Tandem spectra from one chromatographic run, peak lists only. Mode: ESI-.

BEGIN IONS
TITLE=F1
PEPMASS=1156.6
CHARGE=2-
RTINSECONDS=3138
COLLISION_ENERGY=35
1134.8 999
1112.8 457
END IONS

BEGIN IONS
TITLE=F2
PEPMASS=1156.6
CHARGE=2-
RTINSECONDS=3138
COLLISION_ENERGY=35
1134.5 999
1112.7 536
END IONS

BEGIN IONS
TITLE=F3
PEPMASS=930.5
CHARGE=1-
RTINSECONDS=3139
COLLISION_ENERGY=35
556.4 999
912.6 437
702.5 257
589.5 249
572.4 244
913.5 239
557.4 227
461.3 139
538.3 134
703.5 134
328.2 93
590.4 75
799.4 60
658.5 53
END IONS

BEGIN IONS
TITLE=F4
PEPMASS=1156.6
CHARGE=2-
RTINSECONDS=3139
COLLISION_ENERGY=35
1134.9 999
1113.0 371
END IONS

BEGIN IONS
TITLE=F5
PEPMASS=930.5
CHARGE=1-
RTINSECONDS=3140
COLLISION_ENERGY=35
556.4 999
912.6 669
702.6 357
589.5 308
572.3 265
461.4 191
538.4 168
328.3 113
799.6 106
485.5 58
658.5 55
310.3 54
703.5 52
357.3 47
END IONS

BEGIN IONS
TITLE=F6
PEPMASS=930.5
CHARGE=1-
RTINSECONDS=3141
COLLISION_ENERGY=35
556.4 999
912.6 629
589.5 345
702.5 342
913.6 291
572.4 284
557.4 266
703.5 201
461.4 190
538.4 135
328.2 122
590.5 80
799.6 72
485.4 71
END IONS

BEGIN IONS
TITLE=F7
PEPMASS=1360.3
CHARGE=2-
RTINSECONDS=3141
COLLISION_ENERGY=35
1338.7 999
1316.7 392
END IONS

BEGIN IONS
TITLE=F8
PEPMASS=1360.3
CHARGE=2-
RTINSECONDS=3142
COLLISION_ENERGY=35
1338.2 999
1316.2 451
1940.2 183
1983.1 64
1326.7 41
END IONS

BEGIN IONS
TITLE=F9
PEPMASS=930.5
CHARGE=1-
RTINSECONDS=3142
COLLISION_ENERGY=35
557.4 999
913.5 765
914.7 629
556.4 594
703.6 438
558.5 410
590.4 383
589.5 264
573.4 242
462.5 239
572.5 158
461.4 157
704.5 152
539.5 146
END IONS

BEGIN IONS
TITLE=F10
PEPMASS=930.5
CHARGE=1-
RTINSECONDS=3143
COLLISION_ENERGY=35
556.4 999
912.6 514
589.4 288
572.3 269
913.6 266
702.5 265
557.4 208
461.4 168
538.4 140
703.5 133
328.2 105
590.4 76
799.5 71
485.4 62
END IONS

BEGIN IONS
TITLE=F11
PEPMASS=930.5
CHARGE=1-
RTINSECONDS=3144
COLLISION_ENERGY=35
557.4 999
913.5 812
556.4 645
914.6 425
558.4 347
703.5 347
590.5 336
702.5 212
704.6 210
573.5 202
589.4 200
572.4 179
462.4 160
539.4 145
END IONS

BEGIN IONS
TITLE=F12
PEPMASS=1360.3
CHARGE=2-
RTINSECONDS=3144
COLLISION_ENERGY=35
1338.5 999
1316.6 378
END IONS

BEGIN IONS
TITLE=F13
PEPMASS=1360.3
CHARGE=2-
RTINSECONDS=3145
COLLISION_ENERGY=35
1338.2 999
1976.1 696
1316.1 459
END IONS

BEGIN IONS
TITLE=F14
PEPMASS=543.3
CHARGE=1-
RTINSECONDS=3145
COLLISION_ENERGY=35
335.3 999
497.1 289
END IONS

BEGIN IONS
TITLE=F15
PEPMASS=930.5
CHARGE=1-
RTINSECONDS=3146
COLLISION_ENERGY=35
557.4 999
556.4 850
913.6 722
914.6 686
558.4 644
703.6 397
589.4 368
590.4 366
573.5 342
704.6 322
702.5 213
572.4 192
591.5 191
539.4 188
END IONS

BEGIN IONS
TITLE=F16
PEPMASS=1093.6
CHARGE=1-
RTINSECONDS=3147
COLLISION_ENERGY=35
703.5 999
1075.6 649
624.6 621
752.4 554
735.4 407
475.4 284
865.5 273
485.3 165
553.3 105
734.8 78
362.3 77
1076.7 76
962.7 74
664.4 55
END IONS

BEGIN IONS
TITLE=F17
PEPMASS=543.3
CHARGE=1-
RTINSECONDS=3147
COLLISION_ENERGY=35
335.2 999
497.2 260
END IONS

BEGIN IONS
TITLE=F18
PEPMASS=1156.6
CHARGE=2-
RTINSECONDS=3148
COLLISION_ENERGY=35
1135.7 999
1135.1 810
1984.8 697
1113.1 355
1113.8 353
END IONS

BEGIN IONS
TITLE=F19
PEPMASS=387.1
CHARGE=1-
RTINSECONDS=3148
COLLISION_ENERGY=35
341.1 999
369.3 57
351.2 46
END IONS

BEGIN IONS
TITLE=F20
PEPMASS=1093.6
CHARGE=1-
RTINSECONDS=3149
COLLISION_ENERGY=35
703.4 999
624.4 614
1075.6 511
752.5 479
735.5 392
485.4 248
865.6 240
475.4 223
553.4 108
556.4 72
734.6 59
685.4 54
1076.6 52
868.6 52
END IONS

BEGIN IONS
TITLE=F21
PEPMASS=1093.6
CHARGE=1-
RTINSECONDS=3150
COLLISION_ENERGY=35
703.4 999
624.4 545
752.4 408
1075.6 360
704.5 354
735.5 279
1076.6 274
865.6 210
475.3 204
753.6 191
625.5 187
485.3 171
736.5 107
553.4 99
END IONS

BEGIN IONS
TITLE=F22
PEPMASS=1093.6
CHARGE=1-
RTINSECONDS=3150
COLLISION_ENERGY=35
704.5 999
1076.6 693
625.4 581
703.4 539
753.5 443
736.6 416
624.4 358
1077.6 343
735.4 307
705.4 302
752.4 230
866.7 217
485.4 209
486.5 181
END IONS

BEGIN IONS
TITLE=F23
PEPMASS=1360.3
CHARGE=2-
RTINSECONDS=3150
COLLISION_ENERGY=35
1339.1 999
1317.1 504
1991.9 259
1999.5 53
END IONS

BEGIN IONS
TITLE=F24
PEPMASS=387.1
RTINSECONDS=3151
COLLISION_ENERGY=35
341.2 999
369.3 71
368.4 57
END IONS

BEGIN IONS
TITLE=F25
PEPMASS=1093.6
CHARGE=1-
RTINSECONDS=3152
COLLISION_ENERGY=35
703.5 999
624.4 626
752.5 519
1075.6 470
735.5 349
865.5 252
485.3 216
475.3 190
553.5 88
685.5 84
556.4 47
962.6 46
734.7 42
771.4 41
END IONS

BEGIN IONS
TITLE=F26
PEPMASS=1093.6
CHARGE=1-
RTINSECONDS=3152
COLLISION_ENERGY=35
703.5 999
624.4 558
752.5 460
1075.6 386
1076.6 321
704.5 312
735.5 304
485.4 251
475.3 229
753.5 221
865.6 220
625.5 159
553.4 142
866.6 130
END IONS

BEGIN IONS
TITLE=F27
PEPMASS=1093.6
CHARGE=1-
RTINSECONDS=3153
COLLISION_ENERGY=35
704.5 999
1076.7 606
753.4 562
703.4 534
625.6 473
624.5 470
1077.7 375
705.5 370
736.5 330
866.6 283
735.4 265
485.4 250
752.5 219
475.4 205
END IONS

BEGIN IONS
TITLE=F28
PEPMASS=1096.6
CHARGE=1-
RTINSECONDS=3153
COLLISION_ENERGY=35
705.5 999
1077.6 798
625.5 787
704.5 760
754.6 619
626.4 605
867.6 465
706.5 432
624.5 411
703.4 405
736.5 373
753.5 322
737.5 305
1078.7 281
END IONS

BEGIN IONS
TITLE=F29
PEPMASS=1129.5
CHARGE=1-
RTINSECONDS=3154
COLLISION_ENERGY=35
590.9 999
678.3 698
910.4 679
975.1 669
1067.3 650
1114.9 643
1112.9 620
688.8 482
1084.5 372
476.3 340
1000.6 229
652.5 182
END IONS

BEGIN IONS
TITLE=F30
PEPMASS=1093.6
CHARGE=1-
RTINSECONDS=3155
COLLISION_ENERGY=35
703.5 999
624.5 628
752.5 511
1075.6 368
704.6 367
735.6 279
865.6 266
1076.6 247
475.4 220
485.3 211
625.5 208
753.5 190
866.5 133
736.5 120
END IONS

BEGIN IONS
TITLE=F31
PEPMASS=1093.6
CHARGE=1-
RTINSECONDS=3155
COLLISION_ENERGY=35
704.5 999
1076.6 636
703.5 556
625.5 508
753.5 500
736.5 397
624.4 390
752.5 282
1077.6 280
705.5 279
866.6 219
735.5 185
486.4 162
485.4 161
END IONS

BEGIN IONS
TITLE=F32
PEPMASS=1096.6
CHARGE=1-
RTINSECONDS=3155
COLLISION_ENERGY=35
705.4 999
1077.6 812
704.4 598
625.4 476
626.5 404
624.4 385
753.5 378
737.5 338
1078.6 302
736.5 299
754.6 285
867.6 265
752.5 227
703.4 215
END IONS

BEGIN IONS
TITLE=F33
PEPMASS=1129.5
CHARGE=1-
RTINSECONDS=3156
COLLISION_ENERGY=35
1110.3 999
585.3 568
1093.2 237
1084.8 189
689.3 188
959.8 176
1111.8 164
END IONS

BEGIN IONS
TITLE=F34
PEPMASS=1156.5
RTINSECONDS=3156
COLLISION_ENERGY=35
1134.5 999
1112.6 395
END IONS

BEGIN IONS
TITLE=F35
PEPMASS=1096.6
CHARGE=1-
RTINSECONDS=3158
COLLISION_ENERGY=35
705.4 999
704.5 601
1077.6 591
753.5 404
625.5 390
754.6 353
624.5 314
1078.6 264
626.5 233
867.7 225
486.5 225
706.5 208
736.5 200
703.4 163
END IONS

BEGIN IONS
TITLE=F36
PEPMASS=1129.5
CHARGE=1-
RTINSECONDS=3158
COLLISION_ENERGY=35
624.4 999
1087.4 783
1083.9 767
941.8 707
1056.9 604
562.4 336
1039.5 319
806.5 200
END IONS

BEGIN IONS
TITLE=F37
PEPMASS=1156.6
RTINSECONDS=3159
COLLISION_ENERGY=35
1134.6 999
1112.5 460
1005.7 112
1036.4 49
END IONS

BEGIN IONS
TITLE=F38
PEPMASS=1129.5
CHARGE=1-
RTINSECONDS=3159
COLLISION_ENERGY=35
1084.5 999
1021.9 719
922.3 619
1088.9 424
653.7 385
844.5 331
END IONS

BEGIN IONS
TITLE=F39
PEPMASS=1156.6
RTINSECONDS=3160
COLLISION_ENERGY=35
1112.6 999
1134.6 921
1135.2 232
821.9 192
522.4 47
1006.0 44
1081.4 40
END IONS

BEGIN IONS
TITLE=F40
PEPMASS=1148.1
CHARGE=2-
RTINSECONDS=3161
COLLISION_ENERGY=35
1125.8 999
1103.9 531
1984.9 44
END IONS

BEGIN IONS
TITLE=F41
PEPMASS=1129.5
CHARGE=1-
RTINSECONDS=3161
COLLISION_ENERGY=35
664.4 999
923.4 290
917.9 285
1039.4 266
414.5 214
567.9 161
1057.7 143
950.6 122
END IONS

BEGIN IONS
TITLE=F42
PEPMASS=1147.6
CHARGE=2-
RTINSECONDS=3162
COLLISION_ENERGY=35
1125.6 999
1103.7 418
919.3 55
1133.1 45
END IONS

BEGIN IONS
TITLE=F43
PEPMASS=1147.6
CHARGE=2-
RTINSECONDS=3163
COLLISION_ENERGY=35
1125.8 999
1103.7 244
1104.3 119
END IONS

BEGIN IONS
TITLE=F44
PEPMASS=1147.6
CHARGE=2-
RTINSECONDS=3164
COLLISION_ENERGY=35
1125.7 999
1103.7 484
1991.4 42
END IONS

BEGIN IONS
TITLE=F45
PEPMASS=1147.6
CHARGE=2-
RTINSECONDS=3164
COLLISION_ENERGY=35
1126.2 999
1104.1 428
1125.6 225
1104.8 103
1954.9 87
END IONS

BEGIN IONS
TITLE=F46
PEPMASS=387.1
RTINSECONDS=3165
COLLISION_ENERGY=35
341.2 999
369.3 108
END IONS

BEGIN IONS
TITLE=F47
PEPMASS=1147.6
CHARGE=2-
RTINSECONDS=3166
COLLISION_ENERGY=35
1125.6 999
1126.2 712
1103.8 686
END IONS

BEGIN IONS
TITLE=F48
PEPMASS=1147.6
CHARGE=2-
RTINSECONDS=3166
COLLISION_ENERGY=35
1125.7 999
1103.7 494
1994.2 340
END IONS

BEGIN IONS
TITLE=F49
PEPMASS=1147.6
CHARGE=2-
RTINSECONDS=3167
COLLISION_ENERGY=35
1126.2 999
1104.0 571
1125.6 486
1104.8 106
END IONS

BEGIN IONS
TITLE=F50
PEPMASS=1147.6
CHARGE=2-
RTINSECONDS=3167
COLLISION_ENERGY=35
1126.7 999
1126.1 859
1999.1 559
1104.9 470
1104.2 290
END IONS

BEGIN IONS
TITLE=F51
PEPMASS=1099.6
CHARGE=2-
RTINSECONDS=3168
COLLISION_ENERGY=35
1077.8 999
1055.6 214
1056.3 128
END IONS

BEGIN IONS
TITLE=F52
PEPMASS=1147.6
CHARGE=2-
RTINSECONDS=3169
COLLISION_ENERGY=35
1126.2 999
1125.6 743
1104.0 601
1104.8 125
END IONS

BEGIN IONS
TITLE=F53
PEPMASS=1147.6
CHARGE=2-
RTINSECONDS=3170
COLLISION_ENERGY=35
1126.8 999
1126.1 643
1104.4 599
1105.3 104
END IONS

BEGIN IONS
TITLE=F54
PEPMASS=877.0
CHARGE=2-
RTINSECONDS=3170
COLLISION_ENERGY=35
697.1 999
1394.8 924
1395.7 755
860.2 550
859.4 310
863.0 266
1396.7 235
853.2 215
698.1 206
862.0 185
1364.9 155
341.3 150
802.1 138
844.9 137
END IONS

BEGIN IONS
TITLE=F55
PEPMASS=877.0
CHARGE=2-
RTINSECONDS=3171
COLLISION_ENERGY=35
1394.8 999
696.9 554
859.7 519
1395.8 271
780.1 220
697.6 194
1364.8 175
682.1 161
802.3 146
324.3 132
341.2 102
1365.9 84
323.2 81
781.2 76
END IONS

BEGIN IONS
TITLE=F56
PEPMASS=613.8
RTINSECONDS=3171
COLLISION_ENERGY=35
595.4 999
596.3 827
567.0 603
570.4 270
397.2 265
533.6 215
524.4 206
319.1 201
568.0 189
268.9 184
491.2 180
445.9 159
593.9 158
566.0 144
END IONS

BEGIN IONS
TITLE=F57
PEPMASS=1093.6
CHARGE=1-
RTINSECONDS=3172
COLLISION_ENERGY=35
703.5 999
624.4 798
752.6 522
735.3 440
1075.5 438
865.5 377
475.3 231
553.4 150
485.4 139
580.6 99
492.5 91
962.6 74
572.7 67
556.6 66
END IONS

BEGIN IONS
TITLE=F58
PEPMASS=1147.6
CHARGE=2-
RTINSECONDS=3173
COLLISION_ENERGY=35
1126.5 999
1104.5 462
1125.7 51
1105.2 45
END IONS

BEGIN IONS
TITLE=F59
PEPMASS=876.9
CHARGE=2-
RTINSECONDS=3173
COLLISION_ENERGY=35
859.6 999
1394.7 922
1395.9 459
697.0 393
862.1 377
713.2 264
763.6 223
853.3 188
802.5 152
812.1 150
867.1 150
844.6 143
306.1 142
1313.8 136
END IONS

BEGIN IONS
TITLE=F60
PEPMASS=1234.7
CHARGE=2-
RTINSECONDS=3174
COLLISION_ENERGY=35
1212.6 999
1190.9 811
1985.3 780
1213.2 550
1992.2 44
END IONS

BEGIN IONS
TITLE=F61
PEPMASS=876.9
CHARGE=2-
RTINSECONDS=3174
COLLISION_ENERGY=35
1395.8 999
859.4 988
1394.7 914
860.1 535
812.3 414
696.9 386
862.0 278
1396.8 260
697.7 226
844.7 205
713.7 190
862.8 175
704.8 167
1513.7 141
END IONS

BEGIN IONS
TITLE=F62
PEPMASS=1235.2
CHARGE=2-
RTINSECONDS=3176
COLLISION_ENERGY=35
1212.7 999
1213.3 470
1191.3 378
1190.6 334
END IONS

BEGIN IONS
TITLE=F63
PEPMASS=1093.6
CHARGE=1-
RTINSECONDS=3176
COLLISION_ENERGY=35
1075.3 999
703.4 868
752.6 594
624.5 444
1076.0 363
485.5 289
475.3 259
735.4 244
571.3 146
865.4 122
816.4 108
1049.7 101
701.7 89
340.3 82
END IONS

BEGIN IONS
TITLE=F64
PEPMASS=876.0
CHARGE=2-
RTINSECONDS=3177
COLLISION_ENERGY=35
713.0 999
1312.7 778
811.6 773
1512.9 702
720.8 699
756.2 662
776.4 607
812.3 477
439.2 369
704.1 348
763.1 347
867.5 337
1636.3 324
763.7 320
END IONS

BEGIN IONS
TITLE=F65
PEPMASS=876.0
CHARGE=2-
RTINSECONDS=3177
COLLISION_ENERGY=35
812.3 999
1512.8 802
756.1 639
1514.1 567
1394.8 552
713.1 461
867.1 428
1635.6 381
1313.7 326
859.3 316
1312.9 315
1636.8 293
757.0 288
1515.0 250
END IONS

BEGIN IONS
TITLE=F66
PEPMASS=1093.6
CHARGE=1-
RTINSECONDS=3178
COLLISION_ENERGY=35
703.4 999
735.5 522
704.5 473
485.3 367
475.2 341
752.5 297
625.4 285
624.5 205
1075.6 199
962.5 129
1076.9 127
1071.8 104
865.4 103
965.7 90
END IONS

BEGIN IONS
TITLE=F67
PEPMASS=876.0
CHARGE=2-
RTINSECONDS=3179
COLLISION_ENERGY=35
812.0 999
1512.9 645
1312.7 620
713.0 594
1513.9 569
763.5 529
439.5 483
1636.0 453
756.6 441
867.3 441
1442.2 438
755.9 405
776.3 377
721.1 237
END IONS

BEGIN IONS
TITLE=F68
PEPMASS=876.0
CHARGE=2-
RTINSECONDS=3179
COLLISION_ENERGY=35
1512.9 999
720.7 855
867.3 668
713.3 617
439.4 570
1312.6 501
756.1 408
704.3 349
1442.9 336
811.5 320
1591.9 260
812.1 226
840.3 217
683.5 214
END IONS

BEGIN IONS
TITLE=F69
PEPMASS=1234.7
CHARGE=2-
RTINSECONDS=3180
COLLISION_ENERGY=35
1212.6 999
1213.3 698
1190.9 687
END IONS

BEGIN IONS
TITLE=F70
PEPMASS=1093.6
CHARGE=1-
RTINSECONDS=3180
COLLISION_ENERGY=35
703.5 999
624.3 757
1075.6 312
735.3 235
475.6 207
752.5 157
865.5 154
1045.5 146
861.2 143
880.5 138
485.3 132
372.1 127
580.4 124
1029.5 121
END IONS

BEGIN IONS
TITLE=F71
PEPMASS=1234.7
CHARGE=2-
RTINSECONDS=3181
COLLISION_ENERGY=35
1213.4 999
1191.1 617
1212.7 408
1191.8 144
END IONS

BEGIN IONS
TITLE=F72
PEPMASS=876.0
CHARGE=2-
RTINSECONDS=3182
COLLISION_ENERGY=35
1512.8 999
811.7 987
1513.9 877
712.9 800
756.5 699
867.3 691
1515.0 642
1068.9 603
1312.6 586
713.7 567
1313.7 553
1441.9 530
763.0 498
776.3 487
END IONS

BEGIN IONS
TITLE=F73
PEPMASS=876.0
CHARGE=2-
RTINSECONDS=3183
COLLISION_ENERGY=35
1512.8 999
713.3 947
811.8 920
720.8 799
1513.8 616
1441.8 524
756.0 502
776.0 500
439.5 466
1312.7 437
867.1 428
763.0 401
1636.8 391
1268.8 250
END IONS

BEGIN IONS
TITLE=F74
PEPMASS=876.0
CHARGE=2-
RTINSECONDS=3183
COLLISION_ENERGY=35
713.2 999
811.7 766
867.4 722
1513.8 721
720.8 646
1312.7 488
1512.9 449
1514.8 433
1313.6 372
776.2 356
756.1 327
721.6 316
1442.8 285
1635.8 279
END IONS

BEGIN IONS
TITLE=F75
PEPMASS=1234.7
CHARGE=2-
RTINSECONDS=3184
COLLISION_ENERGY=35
1213.3 999
1191.3 516
1212.7 147
END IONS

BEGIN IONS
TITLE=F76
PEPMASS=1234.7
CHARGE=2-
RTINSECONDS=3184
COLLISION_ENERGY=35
1212.6 999
1190.6 432
END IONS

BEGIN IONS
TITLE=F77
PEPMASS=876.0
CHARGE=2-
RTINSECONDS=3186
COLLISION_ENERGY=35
713.3 999
1513.9 794
867.2 753
720.8 585
763.0 581
1512.8 549
811.8 541
812.5 509
776.3 505
1636.9 447
756.3 396
764.2 354
1441.8 352
714.2 334
END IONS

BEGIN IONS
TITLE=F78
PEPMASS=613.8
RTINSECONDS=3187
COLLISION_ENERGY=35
595.0 999
567.1 795
570.0 593
467.3 584
546.0 484
553.7 419
435.2 369
339.3 359
387.3 352
433.4 342
542.0 305
253.3 300
531.1 298
415.3 296
END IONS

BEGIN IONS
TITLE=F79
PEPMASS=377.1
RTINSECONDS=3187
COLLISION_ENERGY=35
341.3 999
331.1 138
359.2 124
317.1 84
261.1 71
357.2 61
333.8 59
251.1 53
161.2 50
361.3 48
END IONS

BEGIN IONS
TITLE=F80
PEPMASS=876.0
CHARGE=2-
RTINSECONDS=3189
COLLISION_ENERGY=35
811.7 999
1513.9 628
756.2 618
812.6 535
713.3 498
1512.7 463
867.3 460
763.2 416
1312.6 395
1441.8 359
720.8 325
1635.8 306
704.5 266
868.1 262
END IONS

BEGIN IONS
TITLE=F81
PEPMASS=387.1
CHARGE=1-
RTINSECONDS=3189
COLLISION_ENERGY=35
341.2 999
369.4 84
368.7 44
END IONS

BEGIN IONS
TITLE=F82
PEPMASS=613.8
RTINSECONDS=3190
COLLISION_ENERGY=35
577.5 999
568.3 952
567.1 759
584.1 575
529.9 480
551.5 462
503.2 461
532.9 402
518.3 385
385.1 366
594.5 365
505.1 354
559.3 321
492.8 314
END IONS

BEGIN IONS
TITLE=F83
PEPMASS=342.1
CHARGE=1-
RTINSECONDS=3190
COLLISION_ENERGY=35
178.9 999
306.2 710
114.0 670
323.1 554
161.0 550
180.1 532
295.8 510
323.8 484
281.8 427
324.6 398
161.9 356
197.9 288
112.9 275
325.4 271
END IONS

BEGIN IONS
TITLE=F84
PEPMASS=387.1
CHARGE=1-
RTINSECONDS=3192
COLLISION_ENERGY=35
341.1 999
369.3 71
END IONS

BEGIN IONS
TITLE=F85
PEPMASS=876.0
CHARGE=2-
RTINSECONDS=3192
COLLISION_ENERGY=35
812.8 999
713.4 637
714.2 613
867.6 562
1514.8 562
812.0 553
1514.0 469
1442.8 415
721.4 402
1313.6 375
763.4 331
868.3 330
1443.7 309
1515.7 300
END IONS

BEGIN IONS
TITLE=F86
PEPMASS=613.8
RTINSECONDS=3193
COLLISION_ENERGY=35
567.0 999
523.1 894
598.4 866
227.1 550
582.0 519
570.3 503
504.9 463
392.0 460
578.0 433
518.1 308
526.9 298
596.8 261
595.1 252
453.6 230
END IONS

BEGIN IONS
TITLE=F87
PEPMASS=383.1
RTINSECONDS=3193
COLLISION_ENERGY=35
341.2 999
293.0 381
323.2 323
347.1 181
365.3 175
337.1 127
345.4 88
203.0 78
317.1 54
263.0 47
188.8 44
178.9 42
336.5 40
END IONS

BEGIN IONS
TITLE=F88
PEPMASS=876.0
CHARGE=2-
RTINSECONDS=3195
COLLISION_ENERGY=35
812.3 999
867.6 766
1513.9 545
1514.9 446
713.5 434
763.9 363
1313.6 321
1442.9 312
756.7 301
1636.8 284
840.8 282
1637.8 233
439.4 231
721.6 222
END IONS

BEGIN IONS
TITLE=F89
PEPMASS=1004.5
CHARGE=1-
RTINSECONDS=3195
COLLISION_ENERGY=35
606.5 999
836.7 450
438.5 398
703.4 300
986.7 160
739.5 128
452.5 102
397.4 99
422.5 92
495.5 87
626.3 86
341.2 81
300.1 74
394.4 70
END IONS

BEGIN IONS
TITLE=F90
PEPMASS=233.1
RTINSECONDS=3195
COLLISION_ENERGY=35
215.1 999
END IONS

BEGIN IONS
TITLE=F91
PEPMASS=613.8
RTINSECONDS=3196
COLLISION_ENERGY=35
227.1 999
272.8 685
517.3 462
576.5 394
551.3 387
258.0 325
553.1 318
569.9 267
332.1 180
523.8 165
578.1 154
557.1 147
565.1 140
499.1 128
END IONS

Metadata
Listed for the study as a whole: food metagenome, blank sample
MS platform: LTQ-FT (Thermo Fisher Scientific)
This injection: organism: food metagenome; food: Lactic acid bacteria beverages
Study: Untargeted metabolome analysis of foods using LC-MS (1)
